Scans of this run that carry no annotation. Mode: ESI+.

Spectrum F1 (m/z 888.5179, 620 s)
* 277.1231	2
* 513.3950	5
* 514.3936	4
* 547.3981	2
* 709.6597	2
* 884.5783	3
* 884.6232	3
* 884.6793	6
* 885.0475	3
* 885.5967	10
* 886.0336	14
* 886.5427	13
* 886.6715	4
* 888.5197	100

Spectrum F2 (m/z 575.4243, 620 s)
* 233.1130	10
* 252.2622	9
* 264.2634	7
* 291.1473	7
* 293.1724	9
* 317.1670	27
* 319.1819	100
* 320.1834	18
* 329.2603	8
* 363.2454	8
* 504.4301	8
* 573.4064	35
* 573.4937	7
* 575.4218	63

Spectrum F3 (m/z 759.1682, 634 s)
* 133.1100	34
* 149.1239	18
* 177.1455	29
* 184.1100	100
* 221.1844	18
* 249.1616	30
* 293.2004	24
* 513.5002	85
* 514.5035	44
* 557.5353	56
* 558.5403	19
* 728.6060	42
* 729.1119	19
* 756.6358	12

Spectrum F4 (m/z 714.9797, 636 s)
* 133.0822	34
* 149.0921	16
* 177.1081	34
* 219.1202	7
* 221.1342	17
* 249.1092	30
* 265.1623	9
* 293.1370	42
* 353.2156	7
* 513.3911	100
* 514.3961	33
* 515.3973	7
* 557.4160	59
* 558.4199	18

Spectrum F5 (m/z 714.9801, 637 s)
* 133.0808	38
* 149.0926	45
* 177.1097	39
* 221.1362	18
* 240.1146	14
* 249.1087	23
* 293.1377	48
* 513.3917	100
* 514.3965	28
* 557.4188	40
* 558.4258	21
* 684.4157	42
* 684.9233	26
* 712.9448	15

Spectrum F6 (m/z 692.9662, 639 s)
* 133.0807	47
* 149.0927	48
* 177.1061	50
* 221.1361	38
* 249.1092	57
* 293.1360	76
* 356.2592	22
* 513.3918	100
* 514.3931	52
* 557.4184	94
* 558.4266	34
* 633.5413	33
* 662.4019	72
* 662.9077	47

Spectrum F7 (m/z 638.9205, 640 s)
* 133.0817	36
* 149.0923	45
* 166.0865	22
* 177.1093	26
* 188.0989	24
* 232.1264	19
* 249.1100	85
* 293.1352	100
* 294.1410	22
* 513.3910	94
* 514.3939	36
* 557.4156	22
* 611.3229	24
* 635.5460	27

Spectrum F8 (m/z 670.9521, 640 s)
* 133.0824	45
* 157.0802	19
* 177.1073	41
* 193.1205	18
* 221.1332	20
* 249.1075	67
* 250.1118	25
* 293.1343	100
* 495.4120	19
* 513.3920	84
* 514.3964	53
* 557.4214	55
* 640.3933	35
* 669.4328	18

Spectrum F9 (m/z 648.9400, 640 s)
* 99.0404	12
* 131.0668	20
* 133.0801	21
* 149.0902	16
* 177.1097	20
* 249.1091	28
* 281.2413	13
* 293.1360	57
* 337.1019	100
* 513.3933	34
* 514.3935	16
* 557.4116	28
* 558.4159	9
* 646.4720	14

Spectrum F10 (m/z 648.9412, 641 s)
* 149.0927	25
* 166.0924	9
* 177.1067	23
* 221.1349	10
* 233.0751	8
* 249.1098	23
* 250.1096	8
* 293.1337	25
* 337.1016	100
* 338.1089	16
* 513.3998	18
* 514.3900	12
* 557.4117	10
* 645.4861	10

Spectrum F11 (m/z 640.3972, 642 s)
* 144.0731	8
* 149.0931	18
* 166.0890	9
* 177.1073	10
* 188.0992	11
* 210.1135	11
* 249.1095	44
* 283.1743	8
* 293.1370	42
* 513.3924	29
* 514.3954	12
* 557.4230	11
* 611.3224	18
* 640.3962	100

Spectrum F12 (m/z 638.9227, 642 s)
* 133.0824	34
* 149.0915	56
* 166.0878	27
* 177.1099	29
* 188.1003	29
* 249.1101	100
* 293.1365	97
* 294.1408	25
* 513.3925	83
* 514.3980	30
* 557.4189	38
* 611.3233	30
* 635.5497	43
* 636.5493	24

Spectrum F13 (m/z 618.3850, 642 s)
* 149.0917	16
* 163.1106	5
* 166.0867	9
* 177.1099	9
* 249.1090	27
* 293.1359	26
* 294.1401	10
* 513.3941	17
* 514.3951	9
* 525.2824	7
* 567.2967	11
* 615.5339	9
* 616.5286	9
* 618.3864	100

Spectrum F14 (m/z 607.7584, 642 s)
* 157.1207	7
* 175.1266	8
* 181.1561	7
* 191.1752	6
* 213.1846	6
* 227.1973	6
* 247.2397	48
* 265.2512	87
* 283.2622	46
* 311.2925	100
* 389.2513	9
* 447.2925	14
* 505.3318	10
* 563.3781	10

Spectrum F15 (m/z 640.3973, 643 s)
* 133.0833	9
* 144.0726	9
* 149.0920	20
* 166.0871	18
* 249.1098	42
* 293.1355	50
* 513.3930	33
* 514.3978	7
* 557.4231	9
* 567.3007	7
* 611.3303	11
* 613.3348	11
* 637.5382	11
* 640.3974	100

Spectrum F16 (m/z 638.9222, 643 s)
* 133.0817	37
* 149.0933	48
* 166.0863	28
* 177.1080	20
* 249.1096	94
* 283.1728	17
* 293.1366	100
* 294.1397	32
* 513.3926	86
* 514.3997	35
* 557.4185	37
* 611.3261	31
* 635.5460	93
* 636.5472	26

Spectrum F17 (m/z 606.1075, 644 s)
* 117.0869	62
* 133.0817	45
* 157.1182	55
* 175.1312	61
* 233.1742	52
* 234.1810	56
* 291.2184	55
* 389.2489	64
* 445.2764	56
* 447.2915	81
* 467.3066	47
* 505.3275	78
* 563.3785	76
* 603.4529	100

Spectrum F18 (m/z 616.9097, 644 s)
* 144.0735	33
* 149.0924	30
* 166.0845	24
* 188.0958	27
* 249.1091	84
* 283.1710	35
* 284.2661	21
* 293.1384	100
* 312.2948	26
* 513.3958	61
* 514.4084	34
* 557.4228	35
* 558.4213	22
* 567.3056	23

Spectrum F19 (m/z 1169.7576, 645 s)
* 133.0810	13
* 134.0830	7
* 145.0478	4
* 159.0978	5
* 557.4084	12
* 558.4294	11
* 559.4388	4
* 685.4546	6
* 735.5316	4
* 1164.7932	14
* 1165.7919	9
* 1166.8085	14
* 1167.8146	8
* 1169.7533	100

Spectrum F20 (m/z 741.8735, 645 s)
* 115.0708	69
* 117.0862	84
* 157.1173	63
* 175.1312	69
* 186.1209	46
* 215.1417	54
* 233.1722	100
* 262.2527	58
* 309.2784	43
* 409.2634	52
* 513.3950	51
* 544.5119	59
* 562.5226	75
* 724.5702	60

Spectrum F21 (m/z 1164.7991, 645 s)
* 133.0852	15
* 145.1060	11
* 177.1046	15
* 233.1005	15
* 234.1034	10
* 365.1754	21
* 557.4190	54
* 558.4218	15
* 568.3248	8
* 717.3904	13
* 718.3879	22
* 1147.7891	21
* 1149.7776	8
* 1164.7927	100

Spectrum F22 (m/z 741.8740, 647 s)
* 117.0864	41
* 175.1300	40
* 233.1699	68
* 262.2508	48
* 389.2564	37
* 513.3940	53
* 544.5089	51
* 545.5165	59
* 562.5206	100
* 563.5225	35
* 679.4576	51
* 724.5748	97
* 725.5690	40
* 739.5641	36

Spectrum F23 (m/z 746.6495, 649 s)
* 244.1676	6
* 291.2175	5
* 309.2762	100
* 310.2766	26
* 409.2661	6
* 513.3768	6
* 513.4005	8
* 514.3992	5
* 545.5100	5
* 557.4171	6
* 743.5198	7
* 743.5747	6
* 744.8420	15
* 746.6484	56

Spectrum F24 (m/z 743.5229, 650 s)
* 117.0859	35
* 157.1201	35
* 175.1294	39
* 233.1738	38
* 273.1784	22
* 309.2757	100
* 310.2792	19
* 447.2915	24
* 505.3333	26
* 737.4946	24
* 740.5648	16
* 741.5281	26
* 741.5673	35
* 743.5271	24

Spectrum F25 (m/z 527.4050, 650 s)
* 121.0866	9
* 157.1211	7
* 163.1463	8
* 165.0928	9
* 165.1674	8
* 179.1044	8
* 237.2221	7
* 241.1167	8
* 243.1324	100
* 244.1364	20
* 265.1055	7
* 525.3570	26
* 525.4219	9
* 527.4048	49

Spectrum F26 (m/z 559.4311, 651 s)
* 123.0818	2
* 236.2383	3
* 261.1451	6
* 262.2474	7
* 264.2633	7
* 275.1585	100
* 276.1626	15
* 277.1608	3
* 303.1902	5
* 559.4278	13

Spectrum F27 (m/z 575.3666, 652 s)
* 144.9798	4
* 209.0524	44
* 210.0536	7
* 227.0557	3
* 261.1112	4
* 289.1730	3
* 475.3490	100
* 476.3522	32
* 477.3600	4
* 478.3509	3
* 493.3665	8
* 494.3580	6
* 573.4064	5
* 575.3678	10

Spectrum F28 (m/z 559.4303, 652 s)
* 219.1305	3
* 252.2647	3
* 261.1408	5
* 262.2487	5
* 264.2611	6
* 273.1454	5
* 275.1588	100
* 276.1656	17
* 282.2811	4
* 303.1946	3
* 411.3534	3
* 557.4121	7
* 557.5084	4
* 559.4299	16

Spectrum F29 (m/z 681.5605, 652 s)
* 99.0350	3
* 167.1038	5
* 221.1484	6
* 284.2682	4
* 285.2672	4
* 293.1331	3
* 337.1014	23
* 338.1041	11
* 365.1349	50
* 366.1353	10
* 401.2306	8
* 679.4700	4
* 679.5488	10
* 681.5610	100

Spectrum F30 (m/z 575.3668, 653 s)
* 144.9839	6
* 196.0417	5
* 209.0511	58
* 210.0547	5
* 227.0665	6
* 287.1526	3
* 291.1884	4
* 391.3539	3
* 475.3512	100
* 476.3494	39
* 493.3604	20
* 573.3992	4
* 573.4775	5
* 575.3640	10

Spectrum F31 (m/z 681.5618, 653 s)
* 107.0817	3
* 249.1121	5
* 284.2635	13
* 285.2684	3
* 337.1052	17
* 338.1010	3
* 365.1354	56
* 366.1350	20
* 367.1376	3
* 382.3561	3
* 401.2248	7
* 679.4731	3
* 679.5453	12
* 681.5618	100

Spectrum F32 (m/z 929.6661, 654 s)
* 117.0866	43
* 175.1276	39
* 233.1700	50
* 244.1672	25
* 291.2139	43
* 331.2313	35
* 621.4148	43
* 737.4935	27
* 926.5676	36
* 926.6827	42
* 927.0564	30
* 927.1952	54
* 927.6925	65
* 929.6644	100

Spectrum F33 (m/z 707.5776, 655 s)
* 109.0961	4
* 245.1611	3
* 309.2754	7
* 310.2786	6
* 357.0721	4
* 365.1351	51
* 366.1389	17
* 447.2880	4
* 475.3527	6
* 493.3502	3
* 691.6688	4
* 704.5068	4
* 705.5187	8
* 707.5802	100

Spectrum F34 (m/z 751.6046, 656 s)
* 101.0531	4
* 227.1982	14
* 228.2110	3
* 249.1092	2
* 309.2791	9
* 310.2849	7
* 311.2858	4
* 407.3047	2
* 411.3571	3
* 469.2802	3
* 748.5266	3
* 748.6436	2
* 749.5397	4
* 751.6031	100

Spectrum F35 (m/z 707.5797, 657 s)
* 177.1226	3
* 309.2798	9
* 310.2787	8
* 337.2428	3
* 358.2236	3
* 365.1363	53
* 366.1367	20
* 367.2054	3
* 575.3661	3
* 704.5324	8
* 705.4279	4
* 705.4892	5
* 705.5468	7
* 707.5777	100

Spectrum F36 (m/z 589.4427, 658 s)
* 125.1371	5
* 165.0901	6
* 264.2630	10
* 264.3080	5
* 265.1014	6
* 277.1335	7
* 303.1920	7
* 305.1302	6
* 305.1696	100
* 306.1712	11
* 319.1906	9
* 587.4276	9
* 587.5405	8
* 589.4463	33

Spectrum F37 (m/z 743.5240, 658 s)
* 117.0863	21
* 175.1300	17
* 186.1213	15
* 233.1707	37
* 309.2764	100
* 447.2885	21
* 505.3277	21
* 544.5085	17
* 563.3758	21
* 621.4221	17
* 679.4655	18
* 724.5751	22
* 741.5574	27
* 743.5143	26

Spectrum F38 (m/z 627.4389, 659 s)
* 157.1212	22
* 175.1286	24
* 215.1439	22
* 233.1706	49
* 247.2397	39
* 265.2485	49
* 283.2592	83
* 299.2553	22
* 311.2923	100
* 312.2936	29
* 389.2511	34
* 447.2884	37
* 505.3318	32
* 563.3770	32

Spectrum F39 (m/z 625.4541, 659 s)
* 117.0865	45
* 157.1196	25
* 175.1283	80
* 233.1708	66
* 247.2375	38
* 265.2513	39
* 283.2599	100
* 311.2919	100
* 389.2575	56
* 447.2856	100
* 505.3314	45
* 563.3758	48
* 622.4149	26
* 623.4705	37

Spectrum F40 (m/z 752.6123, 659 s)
* 101.0555	4
* 175.1461	5
* 209.1197	6
* 227.1982	40
* 228.1972	10
* 229.2057	6
* 309.2697	4
* 310.2775	12
* 338.1089	4
* 411.3656	8
* 749.5670	8
* 750.4789	7
* 750.9544	8
* 752.6088	100

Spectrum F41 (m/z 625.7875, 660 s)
* 117.0870	70
* 157.1163	26
* 175.1292	74
* 186.1208	22
* 233.1714	31
* 265.2487	47
* 283.2610	41
* 311.2917	100
* 389.2481	30
* 447.2920	50
* 505.3276	42
* 621.4127	28
* 622.4230	26
* 623.4596	22

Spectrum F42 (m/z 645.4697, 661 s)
* 331.2109	4
* 333.1677	6
* 334.1683	5
* 337.1026	8
* 359.1850	4
* 359.2203	6
* 361.2282	7
* 475.3540	25
* 476.3535	8
* 477.3605	5
* 575.3643	8
* 642.4402	6
* 643.4869	18
* 645.4677	100

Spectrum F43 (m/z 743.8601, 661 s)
* 117.0873	29
* 157.1188	20
* 175.1310	40
* 186.1213	22
* 291.2135	19
* 309.2761	100
* 310.2784	25
* 389.2546	19
* 447.2885	16
* 563.3755	26
* 621.4166	15
* 737.5035	22
* 741.5548	20
* 741.5842	22

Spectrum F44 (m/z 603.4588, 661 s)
* 317.1722	3
* 319.1852	100
* 320.1887	19
* 321.2367	5
* 365.1331	2
* 444.3558	3
* 601.4415	3
* 601.4814	2
* 603.4642	13

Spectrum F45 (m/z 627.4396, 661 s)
* 115.0718	31
* 117.0874	41
* 175.1314	50
* 233.1735	37
* 247.2431	26
* 265.2484	50
* 283.2618	45
* 311.2924	100
* 389.2476	48
* 447.2924	76
* 505.3313	31
* 563.3701	26
* 621.4146	50
* 625.4743	43

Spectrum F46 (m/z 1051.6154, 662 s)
* 101.0904	3
* 335.2224	3
* 353.3093	3
* 453.0166	4
* 510.1042	3
* 527.0978	3
* 566.1445	3
* 583.1662	3
* 640.2181	4
* 915.0415	3
* 1048.2130	3
* 1049.6057	15
* 1049.7247	3
* 1051.6162	100

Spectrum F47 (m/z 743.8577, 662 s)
* 117.0870	34
* 157.1187	14
* 175.1312	37
* 233.1727	20
* 244.1635	19
* 309.2766	100
* 447.2932	21
* 505.3359	28
* 563.3771	16
* 621.4133	21
* 679.4612	25
* 737.4970	18
* 741.5463	17
* 741.5740	18

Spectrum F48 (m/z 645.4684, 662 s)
* 235.0942	8
* 333.1618	34
* 334.1628	7
* 361.1960	16
* 385.2384	10
* 386.2333	9
* 475.3488	11
* 476.3627	7
* 576.3750	7
* 642.4802	8
* 643.4186	9
* 643.4595	15
* 643.4896	17
* 645.4695	100

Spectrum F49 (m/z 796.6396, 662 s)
* 167.1012	7
* 227.1981	100
* 228.2002	16
* 283.2604	29
* 285.2654	7
* 309.2744	9
* 337.2707	6
* 365.1312	7
* 469.2838	7
* 736.5680	9
* 793.5912	9
* 794.4916	15
* 794.9863	10
* 796.6386	100

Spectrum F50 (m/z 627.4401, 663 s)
* 117.0862	42
* 175.1299	33
* 233.1712	49
* 247.2391	26
* 265.2510	57
* 283.2608	42
* 291.2143	32
* 311.2942	100
* 389.2491	37
* 447.2908	44
* 505.3311	42
* 563.3771	55
* 621.4174	46
* 625.4810	41

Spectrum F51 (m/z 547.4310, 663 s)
* 123.1133	8
* 165.0856	21
* 233.1117	19
* 235.1272	100
* 236.1326	11
* 238.2536	12
* 250.2212	8
* 250.2501	67
* 261.1471	14
* 265.1069	18
* 268.2605	9
* 545.3973	9
* 545.4537	14
* 547.4344	80

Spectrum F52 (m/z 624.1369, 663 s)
* 117.0868	64
* 157.1176	25
* 175.1290	100
* 233.1709	65
* 291.2170	23
* 311.2930	23
* 389.2501	37
* 438.2841	28
* 447.2918	48
* 467.3120	23
* 503.3194	24
* 505.3394	50
* 563.3789	52
* 621.4207	57

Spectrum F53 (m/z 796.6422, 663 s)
* 155.1049	6
* 183.2034	5
* 227.1971	100
* 228.2069	15
* 283.2572	11
* 309.2650	7
* 311.2849	8
* 337.2779	8
* 365.1332	8
* 793.5696	8
* 794.4989	12
* 794.5436	8
* 795.0060	10
* 796.6344	90

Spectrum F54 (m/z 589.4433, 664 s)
* 275.1204	10
* 275.1627	8
* 277.1364	8
* 283.2556	15
* 301.1750	19
* 303.1918	7
* 305.1712	100
* 306.1711	28
* 307.1864	7
* 319.1868	14
* 586.4564	10
* 587.4281	21
* 587.5438	11
* 589.4395	52

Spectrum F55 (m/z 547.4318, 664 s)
* 85.0602	8
* 147.1181	7
* 205.0922	7
* 233.1138	17
* 235.1270	100
* 236.1336	12
* 250.2521	31
* 261.1486	13
* 282.2329	7
* 337.1038	17
* 490.3958	7
* 545.3706	12
* 545.4057	11
* 547.4297	55

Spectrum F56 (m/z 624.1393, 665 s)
* 115.0723	35
* 117.0865	62
* 157.1167	33
* 175.1295	78
* 211.0908	46
* 233.1712	86
* 291.2167	35
* 389.2507	84
* 447.2939	75
* 505.3331	100
* 506.3391	39
* 563.3775	66
* 564.3799	36
* 621.4213	49

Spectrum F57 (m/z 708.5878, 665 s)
* 163.1092	5
* 165.0947	4
* 227.1973	32
* 309.2755	4
* 365.1360	100
* 366.1399	21
* 429.2871	4
* 453.2925	5
* 645.4494	4
* 705.5137	6
* 706.4235	4
* 706.5219	4
* 706.9369	4
* 708.5812	52

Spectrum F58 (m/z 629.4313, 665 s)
* 186.1213	23
* 247.2418	20
* 265.2491	49
* 283.2597	94
* 299.2559	20
* 311.2911	100
* 312.2980	25
* 389.2498	37
* 447.2903	47
* 505.3317	25
* 563.3787	25
* 621.4163	33
* 627.4654	28
* 629.4279	65

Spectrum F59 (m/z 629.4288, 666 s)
* 175.1308	19
* 265.2511	28
* 283.2622	100
* 311.2937	67
* 312.2949	22
* 389.2520	26
* 409.2687	19
* 438.2863	18
* 447.2918	23
* 505.3351	25
* 563.3757	21
* 621.4232	21
* 627.4720	19
* 629.4330	48

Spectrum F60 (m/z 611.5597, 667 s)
* 109.0975	12
* 111.0764	11
* 135.1141	17
* 139.1094	21
* 167.1403	15
* 191.1725	13
* 247.2399	46
* 248.2435	14
* 264.2662	100
* 265.2531	61
* 282.2773	21
* 311.2896	11
* 312.2947	13
* 317.1689	29

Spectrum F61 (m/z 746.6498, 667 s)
* 117.0859	6
* 309.2760	100
* 310.2790	27
* 380.2385	4
* 409.2615	6
* 438.2802	5
* 438.7827	5
* 447.2810	4
* 467.3026	5
* 621.4246	3
* 737.5085	5
* 743.5331	4
* 744.5403	4
* 744.8418	20

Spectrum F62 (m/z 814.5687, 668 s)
* 117.0851	16
* 293.1351	17
* 309.2777	100
* 310.2831	45
* 364.7499	21
* 513.3950	58
* 514.3943	28
* 557.4144	44
* 749.5793	23
* 811.5779	44
* 812.0820	23
* 812.5645	21
* 812.6149	30
* 814.5648	50

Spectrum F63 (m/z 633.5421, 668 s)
* 163.1468	3
* 283.2604	100
* 284.2623	14
* 307.2540	7
* 323.2546	40
* 323.3041	3
* 324.2588	12
* 333.2843	3
* 337.1035	3
* 347.2163	5
* 361.2252	4
* 631.4510	14
* 631.4932	9
* 633.5425	98

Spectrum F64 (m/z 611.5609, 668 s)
* 93.0652	5
* 97.0979	7
* 109.0998	4
* 135.1131	8
* 177.1621	3
* 248.2460	5
* 252.2656	8
* 264.2666	100
* 265.2667	25
* 282.2780	17
* 283.2802	4
* 311.2866	4
* 317.1709	5
* 609.5008	3

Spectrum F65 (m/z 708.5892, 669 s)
* 107.0841	5
* 123.0760	5
* 145.1004	4
* 227.1988	81
* 228.2021	8
* 347.2515	4
* 365.1350	100
* 366.1389	21
* 367.1450	7
* 394.2615	4
* 454.2895	4
* 705.4840	6
* 706.4861	5
* 708.5812	90

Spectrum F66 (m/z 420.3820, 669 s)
* 82.0575	8
* 125.0656	8
* 134.9834	8
* 151.0742	19
* 152.9906	26
* 180.9866	28
* 191.1323	9
* 252.2556	11
* 264.2619	21
* 265.2666	10
* 276.2665	9
* 319.1609	8
* 319.3282	8
* 390.3694	100

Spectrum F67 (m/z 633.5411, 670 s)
* 195.1183	2
* 282.1772	3
* 283.2602	100
* 284.2619	12
* 291.1611	2
* 307.2601	4
* 309.2802	2
* 323.2510	21
* 324.2613	2
* 325.2607	2
* 509.1868	3
* 629.7731	2
* 631.4767	5
* 633.5403	66

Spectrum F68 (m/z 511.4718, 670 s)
* 82.0614	4
* 95.0810	4
* 111.1116	4
* 133.0964	6
* 201.0834	8
* 236.2337	20
* 237.2391	4
* 247.2587	5
* 252.2638	12
* 253.2686	6
* 259.1715	4
* 264.2655	100
* 265.2708	35
* 282.2775	15

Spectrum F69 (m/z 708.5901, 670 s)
* 133.0824	12
* 227.1979	97
* 228.2016	22
* 283.2620	8
* 291.2296	6
* 295.2714	6
* 325.2159	6
* 365.0832	6
* 365.1367	100
* 366.1372	52
* 367.1433	8
* 705.5337	9
* 706.4415	10
* 706.4943	13

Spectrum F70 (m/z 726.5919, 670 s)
* 135.0732	5
* 233.1555	5
* 262.2511	42
* 263.2491	12
* 283.2634	7
* 317.2132	5
* 337.1088	5
* 546.5174	7
* 547.5142	5
* 593.4507	5
* 723.5329	8
* 723.5760	18
* 724.5777	14
* 726.5912	100

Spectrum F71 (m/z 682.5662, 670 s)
* 183.0962	6
* 309.1664	6
* 337.1068	26
* 338.1019	8
* 361.2373	12
* 365.1352	72
* 366.1389	24
* 367.1443	8
* 397.2701	6
* 399.2178	8
* 401.2271	10
* 679.5496	34
* 680.5489	13
* 682.5646	100

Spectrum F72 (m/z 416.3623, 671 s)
* 122.0673	11
* 123.0776	15
* 137.0561	8
* 145.0952	3
* 150.0671	6
* 151.0722	100
* 152.0771	16
* 164.0759	3
* 165.0828	5
* 173.0933	5
* 177.0807	4
* 191.1059	24
* 201.1178	4
* 416.3672	10

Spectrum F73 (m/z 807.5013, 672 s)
* 309.2760	4
* 337.1027	37
* 338.1042	7
* 381.2605	8
* 493.3842	100
* 494.3885	33
* 495.3928	6

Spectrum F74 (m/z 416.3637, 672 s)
* 123.0754	10
* 137.0601	5
* 150.0674	12
* 151.0719	100
* 152.0693	6
* 152.0976	5
* 163.1417	5
* 178.0957	5
* 191.1021	11
* 191.1407	5
* 203.1812	6
* 388.3766	5
* 389.3642	6
* 416.3671	14

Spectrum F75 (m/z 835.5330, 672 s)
* 149.0911	6
* 205.1935	3
* 249.1152	3
* 293.1309	4
* 309.2778	25
* 310.2738	4
* 365.1352	58
* 366.1367	17
* 381.2538	4
* 493.3848	100
* 494.3899	34
* 495.3881	3
* 513.3849	5
* 832.6163	5

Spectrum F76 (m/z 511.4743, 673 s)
* 107.0796	4
* 109.0988	3
* 121.0975	3
* 135.1146	3
* 224.2384	3
* 236.2341	23
* 247.2394	3
* 252.2650	19
* 253.2678	3
* 254.2498	4
* 264.2657	100
* 265.2685	20
* 282.2755	14
* 283.2788	4

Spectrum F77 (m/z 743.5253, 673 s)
* 115.0709	29
* 117.0835	15
* 157.1165	17
* 175.1294	21
* 186.1209	13
* 233.1739	58
* 309.2746	100
* 409.2678	15
* 438.2784	21
* 505.3315	19
* 679.4641	21
* 699.4880	20
* 737.5026	14
* 741.5535	34

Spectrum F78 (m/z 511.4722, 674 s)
* 111.1133	4
* 135.1123	7
* 149.1294	4
* 177.1584	4
* 191.1757	4
* 236.2364	15
* 237.2391	4
* 247.2421	8
* 252.2675	12
* 264.2656	100
* 265.2683	17
* 266.2728	5
* 282.2767	15
* 283.2801	6

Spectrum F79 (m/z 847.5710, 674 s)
* 280.2632	5
* 309.2728	4
* 337.1033	100
* 337.1519	3
* 338.1033	15
* 533.4528	43
* 534.4507	14
* 664.6393	6
* 665.6206	5
* 681.4802	3
* 845.0034	3
* 845.5737	3
* 845.6205	7
* 847.5829	5

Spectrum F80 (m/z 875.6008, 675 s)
* 101.0942	4
* 117.0896	4
* 233.0266	4
* 309.2754	4
* 337.1045	18
* 338.1033	5
* 365.1349	100
* 366.1389	24
* 467.3103	4
* 513.3958	5
* 533.4496	16
* 559.4667	12
* 560.4738	8
* 873.5771	4

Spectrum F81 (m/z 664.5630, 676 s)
* 74.0927	4
* 163.1065	5
* 191.1360	5
* 191.1809	4
* 193.1201	4
* 227.1979	100
* 228.2060	11
* 325.2009	7
* 365.1358	12
* 377.2340	4
* 661.5037	8
* 662.5370	4
* 662.9194	5
* 664.5544	44

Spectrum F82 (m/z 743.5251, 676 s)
* 157.1192	15
* 175.1292	34
* 233.1702	56
* 291.2129	18
* 309.2759	100
* 447.2936	18
* 533.4467	16
* 621.4184	29
* 679.4620	31
* 699.4830	16
* 737.5043	18
* 740.5802	18
* 741.5420	31
* 741.5883	24

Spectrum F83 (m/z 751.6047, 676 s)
* 165.0889	10
* 175.1264	4
* 177.1021	7
* 189.1537	5
* 227.1978	74
* 228.1994	5
* 309.2764	17
* 310.2760	8
* 411.3744	6
* 633.4388	4
* 749.5118	9
* 749.5529	7
* 749.9715	5
* 751.6050	100

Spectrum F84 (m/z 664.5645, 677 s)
* 151.1076	5
* 213.1572	5
* 227.1958	100
* 228.2025	8
* 283.1655	5
* 325.2002	7
* 333.2778	5
* 349.1869	5
* 365.1347	11
* 383.2198	15
* 661.4359	6
* 661.5087	29
* 662.5196	20
* 664.5612	58

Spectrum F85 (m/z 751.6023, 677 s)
* 133.0798	3
* 165.0895	6
* 227.1595	3
* 227.1989	54
* 228.2018	12
* 233.1725	3
* 283.2586	4
* 309.2688	7
* 310.2808	10
* 681.5259	4
* 748.5482	7
* 749.4235	3
* 749.5656	8
* 751.6033	100

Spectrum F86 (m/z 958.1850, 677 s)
* 157.1197	48
* 175.1299	100
* 215.1421	36
* 233.1740	90
* 244.1628	54
* 273.1870	36
* 291.2185	38
* 302.2075	31
* 349.2620	32
* 445.2377	31
* 505.3400	51
* 955.7014	88
* 956.2056	76
* 958.1942	98

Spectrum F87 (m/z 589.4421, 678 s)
* 273.1571	6
* 275.1204	10
* 283.2619	43
* 284.2655	14
* 303.1880	20
* 305.1696	12
* 331.2152	10
* 365.1347	5
* 429.3187	6
* 496.3213	5
* 570.5363	9
* 586.4529	6
* 587.4254	40
* 589.4405	100

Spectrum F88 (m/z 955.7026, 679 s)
* 115.0710	36
* 117.0871	74
* 157.1175	49
* 175.1285	71
* 233.1711	100
* 273.1834	31
* 291.2093	31
* 357.7670	25
* 407.2943	24
* 425.3127	24
* 505.3421	36
* 737.4950	27
* 795.5452	23
* 955.7040	62

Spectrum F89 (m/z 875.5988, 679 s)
* 151.1047	4
* 226.9482	6
* 337.1028	46
* 338.1074	9
* 365.1329	100
* 366.1392	21
* 533.4495	20
* 559.4699	12
* 560.4743	14
* 621.4160	4
* 871.6561	5
* 872.6216	6
* 873.6152	9
* 875.6093	5

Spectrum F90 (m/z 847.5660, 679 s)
* 275.1938	4
* 298.2681	4
* 337.1024	100
* 338.1064	28
* 339.1105	5
* 533.4489	48
* 534.4494	14
* 664.6226	7
* 677.5511	4
* 682.6279	5
* 683.6244	4
* 843.6040	6
* 845.6151	10
* 845.6972	5

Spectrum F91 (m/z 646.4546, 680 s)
* 115.0725	28
* 117.0893	40
* 175.1297	100
* 233.1726	77
* 337.1042	61
* 389.2447	55
* 447.2927	69
* 503.3173	24
* 505.3356	78
* 506.3395	27
* 563.3718	77
* 621.4158	55
* 643.4879	64
* 644.4868	60

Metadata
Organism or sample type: Homo sapiens
Acquired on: maXis
Study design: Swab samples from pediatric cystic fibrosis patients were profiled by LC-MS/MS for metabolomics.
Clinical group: pediatric cystic fibrosis
Method: maXis LC-MS/MS
Project: Pediatric CF samples
